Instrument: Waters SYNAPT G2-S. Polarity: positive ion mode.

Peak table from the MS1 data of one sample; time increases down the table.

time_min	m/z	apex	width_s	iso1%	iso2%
12.15	318.122	3.5e2	167	-	-
12.15	640.815	3.4e2	28	-	-
12.15	286.307	3.3e2	28	-	-
12.15	718.825	2.4e2	28	-	-
12.15	399.246	1.6e2	31	-	-
12.23	109.076	8.4e2	239	-	-
12.23	154.097	3.2e2	235	-	-
12.23	140.082	2.6e2	28	-	-
12.23	792.767	2.3e2	75	-	-
12.23	376.258	2.2e2	39	-	-
12.29	136.087	6.0e2	56	-	-
12.29	103.075	5.0e2	59	-	-
12.29	355.284	4.6e2	36	-	-
12.29	171.062	3.6e2	44	-	-
12.29	421.229	3.2e2	83	-	-
12.29	118.065	2.8e2	111	-	-
12.29	274.096	2.7e2	39	-	-
12.29	362.149	2.4e2	41	-	-
12.29	286.951	2.4e2	41	-	-
12.29	444.242	2.2e2	72	-	-
12.35	262.178	3.0e2	67	-	-
12.35	124.922	2.6e2	123	-	-
12.35	163.085	2.4e2	67	-	-
12.35	167.092	2.2e2	44	-	-
12.35	766.754	1.9e2	39	-	-
12.42	179.063	1.4e3	251	-	-
12.42	245.135	4.9e2	60	-	-
12.42	326.882	4.1e2	39	-	-
12.42	161.107	3.9e2	72	-	-
12.42	141.102	2.8e2	75	-	-
12.42	358.366	2.4e2	20	-	-
12.42	200.236	2.0e2	36	-	-
12.48	158.096	1.1e3	251	-	-
12.48	124.075	5.9e2	51	-	-
12.48	220.113	5.2e2	56	-	-
12.48	180.113	4.9e2	80	-	-
12.48	333.149	4.5e2	64	-	-
12.48	151.086	4.4e2	64	-	-
12.48	293.171	2.8e2	107	-	-
12.48	385.288	2.6e2	39	-	-
12.48	282.277	2.5e2	28	-	-
12.48	231.098	2.3e2	56	-	-
12.48	199.094	2.0e2	39	-	-
12.48	413.321	2.0e2	60	-	-
12.48	240.003	1.9e2	44	-	-
12.56	216.128	5.1e2	56	-	-
12.56	151.123	5.1e2	92	-	-
12.56	280.094	3.8e2	115	-	-
12.56	373.217	3.6e2	115	-	-
12.56	556.641	2.7e2	24	-	-
12.56	377.209	2.7e2	36	-	-
12.56	289.152	2.5e2	52	-	-
12.56	429.315	2.3e2	21	-	-
12.62	175.131	5.5e2	115	-	-
12.62	229.067	4.1e2	88	-	-
12.62	192.112	3.4e2	111	-	-
12.62	550.622	3.2e2	87	-	-
12.62	138.091	3.1e2	67	-	-
12.62	817.660	2.4e2	24	-	-
12.62	406.174	2.1e2	36	-	-
12.62	303.140	1.7e2	28	-	-
12.70	271.150	9.2e2	236	21	-
12.70	139.098	6.6e2	72	-	-
12.70	108.080	5.9e2	52	-	-
12.70	189.051	3.1e2	59	-	-
12.70	749.439	2.8e2	20	-	-
12.70	245.112	2.8e2	41	-	-
12.70	138.055	2.5e2	106	-	-
12.70	192.137	2.4e2	98	-	-
12.70	376.215	2.3e2	56	-	-
12.70	111.066	1.9e2	31	-	-
12.70	312.256	1.8e2	47	-	-
12.70	168.137	1.7e2	20	-	-
12.75	163.097	1.1e3	72	-	-
12.75	150.091	3.2e2	167	-	-
12.75	250.177	2.8e2	52	-	-
12.75	136.075	2.3e2	64	-	-
12.81	122.096	1.5e3	231	-	-
12.81	215.089	6.8e2	64	-	-
12.81	335.124	6.6e2	88	-	-
12.81	149.107	4.4e2	80	-	-
12.81	174.080	4.0e2	76	-	-
12.81	178.158	2.8e2	36	-	-
12.81	650.851	2.7e2	41	-	-
12.81	286.949	2.7e2	33	-	-
12.81	241.176	2.3e2	67	-	-
12.81	231.250	1.9e2	41	-	-
12.89	467.202	5.7e2	23	-	-
12.89	176.118	4.2e2	59	-	-
12.89	165.101	3.6e2	223	-	-
12.89	150.976	3.5e2	151	-	-
12.89	232.169	2.4e2	59	-	-
12.89	194.128	2.4e2	41	-	-
12.95	111.091	7.4e2	230	-	-
12.95	415.152	4.1e2	23	-	-
12.95	274.170	4.1e2	84	-	-
12.95	399.177	3.4e2	23	-	-
12.95	153.112	3.4e2	92	-	-
13.02	103.075	6.4e2	44	-	-
13.02	233.080	6.0e2	40	-	-
13.02	231.119	5.3e2	68	-	-
13.02	289.067	3.8e2	83	-	-
13.02	184.111	3.3e2	31	-	-
13.02	155.119	3.1e2	23	-	-
13.02	483.174	2.9e2	16	-	-
13.02	123.099	2.0e2	31	-	-
13.08	163.122	2.7e2	72	-	-
13.08	171.063	2.6e2	21	-	-
13.08	178.096	2.2e2	40	-	-
13.08	252.875	2.2e2	24	-	-
13.16	110.071	8.0e2	192	-	-
13.16	123.940	7.2e2	25	-	-
13.16	178.122	5.7e2	33	-	-
13.16	250.869	4.7e2	31	-	-
13.16	285.203	3.9e2	48	-	-
13.16	421.145	3.4e2	48	-	-
13.16	719.519	3.1e2	39	-	-
13.16	831.672	2.4e2	39	-	-
13.22	248.870	1.6e3	17	-	-
13.22	368.869	1.5e3	20	-	-
13.22	478.834	1.5e3	12	-	-
13.22	274.872	1.4e3	12	-	-
13.22	352.896	1.3e3	17	-	-
13.22	436.856	1.2e3	20	-	-
13.22	216.922	1.1e3	20	-	-
13.22	190.911	1.1e3	12	-	-
13.22	370.866	9.0e2	12	-	-
13.22	656.789	8.7e2	12	-	-
13.22	100.112	8.6e2	17	-	-
13.22	112.895	8.1e2	40	-	-
13.22	384.843	7.7e2	15	-	-
13.22	139.914	7.6e2	20	-	-
13.22	452.830	7.1e2	15	-	-
13.22	504.842	6.5e2	17	-	-
13.22	520.815	6.0e2	20	-	-
13.22	107.966	5.5e2	36	-	-
13.22	447.902	5.1e2	20	-	-
13.22	395.886	5.1e2	35	-	-
13.22	264.842	4.9e2	20	-	-
13.22	342.859	4.9e2	12	-	-
13.22	354.893	4.5e2	20	-	-
13.22	468.805	4.4e2	12	-	-
13.22	672.767	4.1e2	25	-	-
13.22	114.893	3.8e2	48	-	-
13.22	249.047	3.3e2	56	-	-
13.22	162.112	2.6e2	43	-	-
13.28	634.870	1.6e3	17	-	-
13.28	146.980	1.6e3	28	-	-
13.28	231.122	1.2e3	20	-	-
13.28	776.790	1.0e3	25	-	-
13.28	387.135	9.4e2	17	-	-
13.28	290.074	8.9e2	36	-	-
13.28	260.895	7.7e2	28	-	-
13.28	139.086	6.5e2	36	-	-
13.28	243.941	6.3e2	20	-	-
13.28	356.189	3.6e2	131	-	-
13.28	273.131	2.9e2	17	-	-
13.36	166.085	4.7e2	115	-	-
13.42	125.963	1.8e3	12	-	-
13.42	160.949	1.7e3	16	-	-
13.42	110.009	1.4e3	20	-	-
13.42	133.974	1.4e3	12	-	-
13.42	215.889	1.2e3	12	-	-
13.42	243.883	1.2e3	12	-	-
13.42	183.963	1.2e3	12	-	-
13.42	243.898	1.1e3	20	-	-
13.42	133.063	1.1e3	25	-	-
13.42	135.970	9.9e2	12	-	-
13.42	140.974	5.7e2	20	-	-
13.42	272.877	5.3e2	16	-	-
13.49	241.883	1.2e3	13	-	-
13.49	197.917	9.3e2	16	-	-
13.49	115.979	6.4e2	24	-	-
13.49	172.955	6.4e2	20	-	-
13.49	158.002	3.6e2	24	-	-
13.55	213.888	8.9e2	24	-	-
13.55	160.964	6.9e2	28	-	-
13.55	127.979	4.3e2	24	-	-
13.55	112.977	3.1e2	52	-	-
13.55	118.065	2.5e2	41	-	-
13.63	111.968	1.4e3	36	-	-
13.63	154.990	3.4e2	28	-	-
13.63	259.864	2.4e2	28	-	-
13.69	124.956	1.5e3	39	-	-
13.69	307.859	1.4e3	32	-	-
13.69	247.891	1.3e3	52	-	-
13.69	279.863	1.2e3	44	-	-
13.69	145.929	9.2e2	36	-	-
13.69	218.866	8.4e2	32	-	-
13.69	150.914	6.6e2	52	-	-
13.69	219.896	6.5e2	28	-	-
13.69	172.861	6.5e2	32	-	-
13.69	196.410	5.9e2	31	-	-
13.69	100.932	5.7e2	44	-	-
13.69	186.955	5.6e2	31	-	-
13.69	136.461	5.2e2	20	-	-
13.69	139.963	5.1e2	28	-	-
13.69	293.853	3.9e2	28	-	-
13.69	408.782	3.2e2	12	-	-
13.69	189.945	2.5e2	47	-	-
